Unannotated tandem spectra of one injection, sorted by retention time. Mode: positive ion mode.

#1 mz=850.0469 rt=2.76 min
mass/charge  Relative
-------------------------
247.013      0.06
256.963      0.04
299.928      0.05
317.951      0.07
319.937      0.09
359.946      0.08
367.170      0.05
443.122      0.04
543.971      0.07
655.972      0.07
676.012      0.06
808.005      1.00
809.023      0.12
850.055      0.26

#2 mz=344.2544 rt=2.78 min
mass/charge  Relative
-------------------------
86.034       0.16
86.098       0.35
105.032      0.20
123.044      0.16
157.109      0.14
181.050      0.24
183.142      0.14
185.168      0.40
211.145      0.27
213.163      1.00
214.169      0.48
231.175      0.14
321.112      0.15
344.256      0.18

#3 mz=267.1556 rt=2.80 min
mass/charge  Relative
-------------------------
157.064      0.09
158.074      0.09
158.127      0.11
159.081      0.19
173.058      0.08
187.071      0.18
197.132      0.11
204.082      0.13
222.080      0.08
231.101      0.14
242.198      0.08
248.144      0.08
249.112      1.00
267.156      0.81

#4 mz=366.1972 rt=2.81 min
mass/charge  Relative
-------------------------
117.089      0.57
173.125      1.00
195.015      0.54
222.178      0.55
235.107      0.53
239.150      0.55
277.143      0.62
308.149      0.62
325.158      0.59
329.198      0.58
348.186      0.64
349.181      0.56
349.238      0.62
366.196      0.86

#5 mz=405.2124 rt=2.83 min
mass/charge  Relative
-------------------------
161.061      0.22
177.136      0.23
181.052      0.22
187.114      0.39
189.079      0.27
199.138      0.23
205.099      1.00
242.141      0.25
249.110      0.23
267.011      0.27
292.136      0.44
403.217      0.25
403.232      0.28
405.210      0.68

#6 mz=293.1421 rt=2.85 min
mass/charge  Relative
-------------------------
151.114      0.12
189.051      0.17
195.100      0.22
232.051      0.15
249.078      0.25
249.149      0.17
257.182      0.13
275.110      0.25
275.157      0.18
276.169      0.13
277.084      0.25
277.142      0.18
291.082      0.24
293.144      1.00

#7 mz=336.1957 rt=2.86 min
mass/charge  Relative
-------------------------
98.975       0.77
116.067      0.56
120.083      0.83
121.038      0.62
132.105      0.53
172.942      0.66
177.101      1.00
184.072      0.69
205.089      0.94
205.110      0.43
219.099      0.43
231.022      0.43
259.142      0.46
288.109      0.50

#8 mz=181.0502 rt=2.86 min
mass/charge  Relative
-------------------------
177.983      0.11
181.049      1.00

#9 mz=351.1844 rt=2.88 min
mass/charge  Relative
-------------------------
109.062      0.35
188.073      0.57
194.122      0.52
195.102      0.35
203.097      0.44
205.094      0.79
207.170      0.52
220.036      0.41
263.156      0.53
285.043      0.45
313.161      0.33
319.163      0.41
333.273      0.33
351.184      1.00

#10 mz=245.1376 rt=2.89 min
mass/charge  Relative
-------------------------
109.099      0.13
124.087      0.09
125.094      0.11
177.163      0.13
185.143      0.12
189.110      0.08
190.116      0.07
200.127      0.07
227.126      0.11
228.157      0.14
229.119      0.07
229.823      0.04
245.134      1.00

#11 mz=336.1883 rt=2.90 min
mass/charge  Relative
-------------------------
76.037       0.37
110.043      0.47
120.082      0.36
143.117      0.85
144.129      0.42
166.088      0.53
178.084      0.54
211.168      0.37
230.146      0.47
231.091      0.44
243.124      0.37
259.040      0.34
319.176      1.00
331.212      0.45

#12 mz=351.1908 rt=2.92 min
mass/charge  Relative
-------------------------
123.085      0.44
136.077      0.44
166.087      0.69
171.075      0.45
175.107      0.59
184.072      0.44
185.124      1.00
204.133      0.50
205.098      0.54
207.141      0.50
231.141      0.42
263.151      0.44
265.078      0.54
349.191      0.54

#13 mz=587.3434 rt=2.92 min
mass/charge  Relative
-------------------------
133.083      0.24
143.114      0.17
159.090      0.15
171.114      0.14
187.080      0.12
229.122      0.25
270.191      0.34
293.157      0.12
318.165      0.43
348.134      0.18
371.229      0.19
393.185      0.12
399.222      0.34
587.337      1.00

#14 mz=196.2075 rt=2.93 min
mass/charge  Relative
-------------------------
114.130      0.10
133.091      0.12
167.112      0.14
196.205      1.00

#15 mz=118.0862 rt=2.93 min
mass/charge  Relative
-------------------------
118.087      1.00

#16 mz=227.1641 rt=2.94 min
mass/charge  Relative
-------------------------
109.100      0.40
127.075      0.12
127.109      0.34
128.115      0.08
135.084      0.09
151.119      0.15
153.095      0.10
167.185      0.14
182.948      0.10
186.142      0.09
191.145      0.09
209.153      1.00
210.187      0.10
227.161      0.56

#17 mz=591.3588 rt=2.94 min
mass/charge  Relative
-------------------------
89.055       0.12
133.084      0.14
156.075      0.11
177.108      0.21
189.076      0.14
233.114      0.13
295.197      0.11
305.142      0.13
309.191      0.18
319.155      0.14
320.110      0.11
386.469      0.13
503.317      0.14
591.351      1.00

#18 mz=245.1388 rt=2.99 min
mass/charge  Relative
-------------------------
89.062       0.08
124.089      0.06
125.099      0.09
171.108      0.12
181.127      0.05
185.094      0.04
189.112      0.35
191.100      0.04
196.191      0.05
226.148      0.05
227.125      0.31
229.146      0.05
229.179      0.04
245.142      1.00

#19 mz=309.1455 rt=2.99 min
mass/charge  Relative
-------------------------
172.066      0.04
205.089      0.04
220.053      0.03
237.164      0.04
249.110      0.07
249.198      0.05
251.156      0.06
253.087      0.04
265.142      0.03
271.247      0.05
275.097      0.04
291.129      0.08
307.156      0.18
309.142      1.00

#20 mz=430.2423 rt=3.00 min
mass/charge  Relative
-------------------------
159.064      0.18
196.093      0.19
199.100      0.15
216.122      0.39
227.155      0.14
235.098      0.16
254.145      0.16
282.150      0.16
298.063      0.16
317.096      0.16
322.246      0.14
392.200      0.16
428.237      0.17
430.243      1.00

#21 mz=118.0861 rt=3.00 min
mass/charge  Relative
-------------------------
118.028      0.12
118.087      1.00

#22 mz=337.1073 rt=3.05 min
mass/charge  Relative
-------------------------
91.054       0.15
94.074       0.20
113.057      0.18
114.094      0.20
145.021      0.15
156.138      0.25
195.113      0.14
213.114      0.13
255.131      0.19
295.189      0.13
301.164      0.37
303.227      0.13
335.173      0.28
337.105      1.00

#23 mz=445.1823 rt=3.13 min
mass/charge  Relative
-------------------------
99.040       0.13
110.092      0.11
120.081      0.16
132.097      0.14
136.077      0.11
167.035      0.15
253.131      0.13
311.129      0.12
316.124      0.19
317.125      0.11
352.181      0.12
427.245      0.13
443.209      0.14
445.181      1.00

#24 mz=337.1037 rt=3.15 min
mass/charge  Relative
-------------------------
131.024      0.10
161.021      0.10
189.047      0.16
195.125      0.10
217.089      0.13
279.170      0.14
292.162      0.09
303.181      0.08
311.186      0.11
319.148      0.08
319.172      0.09
321.160      0.04
335.189      0.27
337.101      1.00

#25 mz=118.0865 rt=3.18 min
mass/charge  Relative
-------------------------
100.076      0.19
118.084      1.00

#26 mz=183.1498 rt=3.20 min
mass/charge  Relative
-------------------------
97.970       0.24
141.955      0.22
156.140      1.00
159.969      0.06
177.985      0.20

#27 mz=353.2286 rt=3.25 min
mass/charge  Relative
-------------------------
99.042       0.03
101.059      0.08
128.064      0.05
173.127      0.04
208.111      0.06
224.136      0.07
267.041      0.08
298.191      0.07
331.180      0.05
335.217      0.12
337.193      0.05
351.176      0.10
351.216      0.24
353.228      1.00

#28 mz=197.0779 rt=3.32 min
mass/charge  Relative
-------------------------
139.004      0.12
161.164      0.03
197.081      1.00

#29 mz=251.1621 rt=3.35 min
mass/charge  Relative
-------------------------
147.116      0.16
170.085      0.17
205.119      0.12
222.078      0.15
233.155      0.17
233.227      0.09
249.148      0.16
251.159      1.00

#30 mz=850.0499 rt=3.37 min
mass/charge  Relative
-------------------------
166.087      0.05
178.130      0.07
248.915      0.10
357.950      0.06
359.949      0.08
391.923      0.06
431.947      0.08
543.973      0.09
563.958      0.12
583.976      0.05
675.995      0.21
807.995      1.00
809.012      0.14
850.060      0.45

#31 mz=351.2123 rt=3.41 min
mass/charge  Relative
-------------------------
171.115      0.05
191.147      0.03
219.138      0.03
229.158      0.03
262.111      0.03
293.136      0.07
293.181      0.03
304.181      0.03
314.216      0.03
329.117      0.03
333.215      0.07
347.231      0.03
349.188      0.08
351.213      1.00

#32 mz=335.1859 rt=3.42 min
mass/charge  Relative
-------------------------
121.099      1.00
137.053      0.73
137.097      0.36
159.072      0.37
177.040      0.48
195.133      0.68
201.114      0.40
209.069      0.44
221.151      0.67
253.147      0.31
289.168      0.47
299.198      0.48
300.202      0.36
329.160      0.30

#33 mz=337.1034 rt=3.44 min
mass/charge  Relative
-------------------------
113.060      0.18
187.141      0.16
193.124      0.15
221.111      0.13
249.191      0.16
261.150      0.21
266.009      0.14
277.120      0.17
277.220      0.13
303.204      0.17
313.211      0.19
317.255      0.13
335.152      0.32
335.186      1.00

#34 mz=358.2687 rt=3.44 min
mass/charge  Relative
-------------------------
160.143      0.30
171.163      0.22
179.065      0.21
199.142      1.00
246.165      0.15
254.222      0.16
270.085      0.15
280.105      0.21
297.202      0.16
299.179      0.15
315.016      0.21
334.217      0.15
340.126      0.15
358.271      0.20

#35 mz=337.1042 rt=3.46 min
mass/charge  Relative
-------------------------
86.093       0.45
100.075      0.57
151.099      0.47
166.082      0.41
176.068      0.38
189.040      0.62
241.161      0.47
277.098      0.45
309.222      0.40
310.071      0.36
311.189      0.53
317.070      0.56
335.184      0.48
335.223      1.00

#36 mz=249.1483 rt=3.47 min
mass/charge  Relative
-------------------------
176.101      0.20
190.156      0.16
208.025      0.14
245.105      0.17
247.141      0.05
249.146      1.00

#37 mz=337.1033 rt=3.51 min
mass/charge  Relative
-------------------------
185.132      0.13
217.123      0.14
219.058      0.11
225.111      0.13
231.113      0.12
255.092      0.12
257.242      0.12
305.216      0.11
315.081      0.14
319.214      0.19
320.287      0.11
321.185      0.11
335.183      0.24
337.107      1.00

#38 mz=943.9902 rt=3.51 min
mass/charge  Relative
-------------------------
180.070      0.13
280.086      0.15
316.116      0.17
326.154      0.11
333.081      0.15
341.102      0.12
351.180      0.18
361.201      0.11
389.233      0.18
440.064      0.11
462.159      0.14
557.193      0.11
811.392      0.12
943.982      1.00

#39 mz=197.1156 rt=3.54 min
mass/charge  Relative
-------------------------
162.099      0.80
197.115      1.00

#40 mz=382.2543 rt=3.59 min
mass/charge  Relative
-------------------------
116.017      0.83
156.059      0.90
170.081      0.79
174.131      0.93
195.110      0.99
298.173      0.71
323.189      1.00
325.130      0.86
329.239      0.68
338.086      0.81
348.181      0.67
362.994      0.57
364.211      0.55
364.239      0.58

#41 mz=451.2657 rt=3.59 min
mass/charge  Relative
-------------------------
86.104       0.70
125.985      0.78
183.113      0.66
228.162      1.00
249.149      0.96
251.197      0.64
265.071      0.61
334.174      0.87
369.209      0.81
393.196      0.60
435.223      0.61
449.141      0.81
449.217      0.79
449.256      0.61

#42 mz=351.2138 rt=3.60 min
mass/charge  Relative
-------------------------
120.082      0.12
162.092      0.07
235.040      0.10
247.128      0.06
251.064      0.09
253.179      0.05
267.149      0.13
293.176      0.11
307.981      0.04
331.179      0.05
333.155      0.05
335.216      0.06
349.193      0.24
351.209      1.00

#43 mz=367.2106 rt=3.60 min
mass/charge  Relative
-------------------------
109.065      0.35
141.091      0.27
141.984      0.27
165.122      0.18
181.049      0.26
211.150      0.25
273.115      0.31
288.189      0.21
333.191      0.27
349.216      0.20
357.233      0.24
365.130      0.65
365.197      0.76
367.205      1.00

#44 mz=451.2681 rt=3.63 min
mass/charge  Relative
-------------------------
153.092      0.17
187.102      0.20
195.079      0.16
225.122      0.20
235.097      0.18
271.161      0.30
286.165      0.17
290.147      0.16
292.149      0.19
293.210      1.00
294.201      0.15
326.175      0.15
435.226      0.18
449.266      0.35

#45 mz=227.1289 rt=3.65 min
mass/charge  Relative
-------------------------
95.084       0.57
109.105      1.00
142.125      0.33
163.114      0.97
167.099      0.74
173.133      0.44
181.945      0.89
209.189      0.64

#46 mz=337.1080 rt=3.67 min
mass/charge  Relative
-------------------------
107.087      0.09
111.081      0.13
218.101      0.09
251.129      0.09
279.202      0.09
291.122      0.08
307.120      0.09
318.291      0.09
320.159      0.07
335.114      0.08
335.147      0.09
335.190      0.13
335.253      0.09
337.109      1.00

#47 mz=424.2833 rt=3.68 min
mass/charge  Relative
-------------------------
120.092      0.25
166.049      0.31
183.127      0.24
189.111      0.24
210.117      0.26
226.146      0.24
268.163      0.37
291.223      0.30
307.202      0.27
353.171      0.27
365.225      0.30
378.197      0.23
378.265      0.45
424.280      1.00

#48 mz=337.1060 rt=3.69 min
mass/charge  Relative
-------------------------
129.049      0.08
133.099      0.11
138.914      0.09
156.102      0.13
187.004      0.08
195.029      0.10
215.101      0.10
259.122      0.13
267.141      0.12
269.070      0.09
314.137      0.11
335.147      0.11
335.186      0.13
337.108      1.00

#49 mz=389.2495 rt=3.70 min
mass/charge  Relative
-------------------------
125.095      0.05
133.097      0.07
157.130      0.06
159.119      0.07
185.118      0.06
220.053      0.08
237.090      0.08
268.193      0.06
317.179      0.07
339.143      0.06
354.269      0.05
369.139      0.11
387.266      0.06
389.247      1.00

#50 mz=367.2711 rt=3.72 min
mass/charge  Relative
-------------------------
136.127      0.81
150.096      0.46
157.074      0.74
175.131      0.83
177.126      0.65
199.024      0.49
207.104      0.58
224.116      0.48
302.066      0.46
326.996      0.56
329.204      0.60
333.161      0.57
349.197      1.00
365.194      0.95

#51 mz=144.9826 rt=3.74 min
mass/charge  Relative
-------------------------
121.965      0.26
132.013      0.05
144.980      1.00

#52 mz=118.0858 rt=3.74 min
mass/charge  Relative
-------------------------
117.094      0.31
118.086      1.00

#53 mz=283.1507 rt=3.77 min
mass/charge  Relative
-------------------------
83.023       0.16
121.096      0.13
157.107      0.18
192.101      0.09
193.160      0.14
194.156      0.08
205.200      0.12
243.232      0.19
251.231      0.17
254.141      0.13
263.225      0.05
264.244      0.07
265.248      0.12
283.151      1.00

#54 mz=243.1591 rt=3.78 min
mass/charge  Relative
-------------------------
93.074       0.75
101.058      0.21
103.073      1.00
127.111      0.60
175.152      0.61
191.145      0.78
225.146      0.61
225.958      0.72
237.093      0.70

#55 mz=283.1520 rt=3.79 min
mass/charge  Relative
-------------------------
123.081      0.12
163.143      0.17
178.131      0.10
180.014      0.09
224.129      0.16
225.090      0.11
225.116      0.13
237.203      0.11
241.037      0.12
243.229      0.10
247.259      0.12
265.122      0.15
266.256      0.12
283.152      1.00

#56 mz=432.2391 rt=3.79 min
mass/charge  Relative
-------------------------
99.080       0.09
101.061      0.11
122.033      0.09
207.099      0.11
217.163      0.09
240.098      0.10
293.231      0.09
295.154      0.09
309.141      0.08
368.232      0.11
371.144      0.09
413.011      0.09
417.233      0.09
432.238      1.00

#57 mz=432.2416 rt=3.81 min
mass/charge  Relative
-------------------------
114.094      0.09
156.073      0.08
160.139      0.07
243.133      0.08
245.139      0.08
292.213      0.08
293.212      0.12
297.095      0.07
304.134      0.12
362.296      0.08
395.284      0.07
399.079      0.07
414.252      0.13
432.240      1.00

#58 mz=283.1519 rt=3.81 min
mass/charge  Relative
-------------------------
111.077      0.14
111.118      0.12
175.135      0.12
191.173      0.08
205.203      0.09
223.097      0.09
225.228      0.07
238.179      0.12
243.234      0.11
248.118      0.10
249.245      0.07
281.211      0.16
281.250      0.07
283.152      1.00

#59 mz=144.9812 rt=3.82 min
mass/charge  Relative
-------------------------
122.516      0.03
142.993      0.15
144.981      1.00

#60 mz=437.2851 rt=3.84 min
mass/charge  Relative
-------------------------
95.086       0.08
121.031      0.07
165.092      0.08
171.085      0.07
251.089      0.08
259.078      0.09
267.102      0.08
302.219      0.07
342.856      0.10
345.232      0.11
347.235      0.07
396.239      0.08
435.270      0.56
437.284      1.00

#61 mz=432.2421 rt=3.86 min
mass/charge  Relative
-------------------------
125.093      0.06
157.096      0.07
201.093      0.07
232.065      0.07
240.109      0.39
258.120      0.08
259.125      0.09
291.194      0.07
293.212      0.07
304.124      0.07
379.286      0.07
414.232      0.23
430.223      0.07
432.242      1.00

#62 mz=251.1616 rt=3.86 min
mass/charge  Relative
-------------------------
130.027      0.12
193.192      0.18
209.113      0.09
249.141      0.09
251.164      1.00

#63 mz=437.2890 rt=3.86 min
mass/charge  Relative
-------------------------
129.098      0.09
209.085      0.08
272.067      0.11
283.158      0.12
333.215      0.09
351.207      0.10
364.218      0.10
403.255      0.09
405.175      0.08
417.258      0.10
419.287      0.08
434.243      0.12
435.217      0.08
437.285      1.00

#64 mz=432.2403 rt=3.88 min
mass/charge  Relative
-------------------------
115.042      0.14
133.098      0.22
164.107      0.14
225.077      0.12
240.110      0.14
258.117      0.17
286.075      0.12
286.112      0.26
292.199      0.12
304.122      0.22
316.235      0.12
368.230      0.13
414.225      0.17
432.243      1.00

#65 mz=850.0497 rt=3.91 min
mass/charge  Relative
-------------------------
175.988      0.06
181.049      0.06
228.911      0.07
248.923      0.13
254.069      0.07
348.136      0.07
429.954      0.06
431.951      0.08
451.964      0.06
547.326      0.06
675.976      0.14
807.999      1.00
809.000      0.19
850.049      0.36

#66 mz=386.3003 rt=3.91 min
mass/charge  Relative
-------------------------
129.052      0.17
160.136      0.30
188.059      0.17
193.165      0.18
199.180      1.00
203.138      0.18
220.022      0.18
227.176      0.98
266.247      0.35
273.219      0.22
284.265      0.36
305.145      0.21
325.219      0.17
337.089      0.22

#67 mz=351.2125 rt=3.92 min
mass/charge  Relative
-------------------------
168.114      0.14
196.076      0.18
230.149      0.18
251.130      0.17
267.126      0.16
271.166      0.22
286.060      0.19
306.187      0.15
331.248      0.15
332.175      0.18
336.339      0.23
349.097      0.21
349.205      0.32
351.209      1.00

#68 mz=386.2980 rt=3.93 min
mass/charge  Relative
-------------------------
160.137      0.43
190.075      0.23
199.175      0.49
215.174      0.25
227.180      0.56
233.157      0.29
249.088      0.25
284.127      0.25
284.254      1.00
309.216      0.24
312.145      0.25
340.077      0.23
355.120      0.24
368.119      0.32

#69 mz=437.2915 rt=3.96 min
mass/charge  Relative
-------------------------
151.109      0.12
173.139      0.08
194.125      0.11
249.054      0.08
277.183      0.09
279.161      0.08
295.215      0.09
336.191      0.06
386.188      0.08
389.241      0.07
420.301      0.07
435.207      0.07
435.257      0.12
437.286      1.00

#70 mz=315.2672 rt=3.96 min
mass/charge  Relative
-------------------------
212.201      1.00
213.203      0.14
315.266      0.20

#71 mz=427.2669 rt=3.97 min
mass/charge  Relative
-------------------------
143.110      0.06
177.105      0.08
180.074      0.06
255.133      0.08
286.123      0.06
294.170      0.08
309.238      0.06
337.249      0.06
376.264      0.06
379.271      0.10
384.055      0.09
391.254      0.07
425.277      0.09
427.264      1.00

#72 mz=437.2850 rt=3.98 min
mass/charge  Relative
-------------------------
99.079       0.07
135.115      0.10
152.060      0.08
170.122      0.11
223.112      0.08
251.089      0.09
281.151      0.12
349.153      0.07
364.173      0.07
399.258      0.09
419.292      0.10
435.230      0.21
435.275      0.16
437.289      1.00

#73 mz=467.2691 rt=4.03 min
mass/charge  Relative
-------------------------
121.041      0.13
239.136      0.15
247.051      0.19
251.127      0.49
293.133      0.14
307.169      0.15
325.226      0.19
333.161      0.19
396.201      0.13
407.196      0.14
449.252      0.22
464.279      0.17
465.272      0.37
467.268      1.00

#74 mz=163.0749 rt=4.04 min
mass/charge  Relative
-------------------------
105.031      0.10
163.076      1.00

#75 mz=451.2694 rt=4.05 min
mass/charge  Relative
-------------------------
133.082      0.12
183.101      0.15
209.124      0.12
215.149      0.12
234.080      0.16
259.199      0.15
291.150      0.14
335.181      0.37
380.217      0.12
388.906      0.17
393.119      0.12
431.257      0.13
449.245      0.53
451.267      1.00

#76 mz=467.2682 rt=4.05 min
mass/charge  Relative
-------------------------
110.072      0.10
133.084      0.09
134.050      0.10
176.097      0.11
209.094      0.10
211.134      0.15
251.120      0.27
252.128      0.20
348.214      0.11
415.210      0.10
449.295      0.13
450.265      0.12
465.251      0.20
467.275      1.00

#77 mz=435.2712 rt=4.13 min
mass/charge  Relative
-------------------------
133.086      0.12
169.119      0.07
208.150      0.13
212.131      0.13
253.111      0.09
325.206      0.07
326.177      0.09
336.177      0.08
346.210      0.07
370.140      0.08
399.232      0.09
417.147      0.13
433.261      0.13
435.266      1.00

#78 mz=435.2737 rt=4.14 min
mass/charge  Relative
-------------------------
150.098      0.10
179.136      0.13
190.117      0.09
209.086      0.13
217.089      0.11
232.090      0.10
238.144      0.10
241.101      0.11
293.143      0.13
312.192      0.11
409.183      0.12
433.210      0.18
433.252      0.21
435.273      1.00

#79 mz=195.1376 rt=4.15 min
mass/charge  Relative
-------------------------
79.053       0.16
93.069       0.13
115.072      0.20
121.098      0.18
132.091      0.19
133.063      0.15
133.100      0.20
135.111      0.16
149.094      0.16
149.135      0.20
167.135      0.24
177.120      0.15
177.137      0.12
195.140      1.00

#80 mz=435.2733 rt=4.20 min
mass/charge  Relative
-------------------------
141.095      0.52
157.105      0.53
159.042      0.61
170.092      0.60
181.048      0.60
279.166      0.55
333.160      0.62
347.208      0.64
369.182      0.78
370.130      0.69
372.268      0.59
383.215      0.65
417.266      0.85
433.247      1.00

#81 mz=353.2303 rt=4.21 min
mass/charge  Relative
-------------------------
156.073      0.38
178.127      0.39
187.077      0.45
193.124      0.39
195.106      0.44
197.075      0.46
201.166      0.36
227.006      0.49
305.190      0.58
309.165      0.42
314.776      0.53
333.213      0.42
351.184      0.45
351.212      1.00

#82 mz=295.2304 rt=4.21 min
mass/charge  Relative
-------------------------
149.134      0.30
151.105      0.26
171.106      0.44
189.106      0.46
209.042      0.69
213.068      0.33
255.224      0.56
259.199      0.36
276.210      0.23
277.184      0.34
277.224      1.00
278.219      0.47
289.184      0.20

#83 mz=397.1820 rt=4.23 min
mass/charge  Relative
-------------------------
99.083       0.07
123.041      0.06
226.022      0.07
227.155      0.08
234.196      0.10
245.119      0.19
277.209      0.07
319.146      0.07
345.239      0.07
349.197      0.08
362.206      0.07
375.706      0.08
395.277      0.08
397.182      1.00

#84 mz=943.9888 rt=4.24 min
mass/charge  Relative
-------------------------
133.091      0.22
167.067      0.17
169.102      0.22
171.078      0.16
191.070      0.22
225.078      0.23
232.065      0.19
245.101      0.22
279.133      0.17
288.054      0.16
307.125      0.18
449.258      0.16
491.257      0.16
943.998      1.00

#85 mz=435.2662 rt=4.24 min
mass/charge  Relative
-------------------------
226.080      0.32
227.080      0.31
235.132      0.29
245.142      0.37
255.214      0.29
265.139      0.35
339.152      0.30
340.170      0.24
341.191      0.29
355.253      0.27
365.122      0.30
419.267      0.24
429.227      0.32
433.252      1.00

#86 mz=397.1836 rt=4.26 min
mass/charge  Relative
-------------------------
131.085      0.10
136.084      0.09
139.105      0.09
153.091      0.14
209.119      0.14
227.120      0.11
288.169      0.13
323.234      0.13
327.100      0.18
349.214      0.09
377.287      0.09
395.197      0.13
395.239      0.13
397.183      1.00

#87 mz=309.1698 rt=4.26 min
mass/charge  Relative
-------------------------
95.083       0.55
137.130      0.51
157.088      0.89
166.127      0.49
183.132      0.42
201.888      0.43
223.133      0.57
251.158      0.49
290.168      0.71
291.196      1.00
292.202      0.64
293.165      0.70
293.206      0.64
307.151      0.45

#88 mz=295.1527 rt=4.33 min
mass/charge  Relative
-------------------------
131.082      0.16
135.084      0.25
149.135      0.16
161.131      0.12
187.778      0.16
201.131      0.12
237.219      0.12
239.186      0.11
255.234      0.12
276.202      0.12
277.167      0.17
293.171      0.13
293.205      0.30
295.152      1.00

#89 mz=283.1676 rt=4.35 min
mass/charge  Relative
-------------------------
107.049      0.80
108.054      0.42
147.081      0.26
149.059      0.26
151.117      0.32
162.058      0.24
167.139      0.24
189.135      0.50
219.106      0.26
238.120      0.34
243.233      0.45
247.244      0.31
265.256      0.27
283.165      1.00

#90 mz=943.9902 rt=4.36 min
mass/charge  Relative
-------------------------
111.045      0.11
223.120      0.11
241.119      0.09
243.050      0.18
265.100      0.09
295.043      0.11
319.128      0.09
331.107      0.08
354.093      0.09
385.131      0.09
417.155      0.08
493.094      0.15
511.092      0.12
943.988      1.00

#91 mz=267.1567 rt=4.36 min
mass/charge  Relative
-------------------------
91.058       0.24
115.036      0.20
123.086      0.39
139.107      0.29
145.101      0.23
156.136      0.24
209.191      0.25
221.020      0.24
227.089      0.34
231.145      0.24
239.152      0.23
249.185      0.22
251.237      0.25
267.154      1.00

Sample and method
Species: Homo sapiens
Instrument: maXis
Study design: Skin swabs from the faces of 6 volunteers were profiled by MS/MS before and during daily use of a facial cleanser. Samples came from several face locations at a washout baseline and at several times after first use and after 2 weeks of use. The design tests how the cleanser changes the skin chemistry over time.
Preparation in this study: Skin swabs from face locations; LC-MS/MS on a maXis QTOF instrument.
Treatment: Colgate facial cleanser
Time: day 14, 0 hours after use
Material: facial skin swab
Title: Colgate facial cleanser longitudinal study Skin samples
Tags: Facial cleanser, skin, temporal
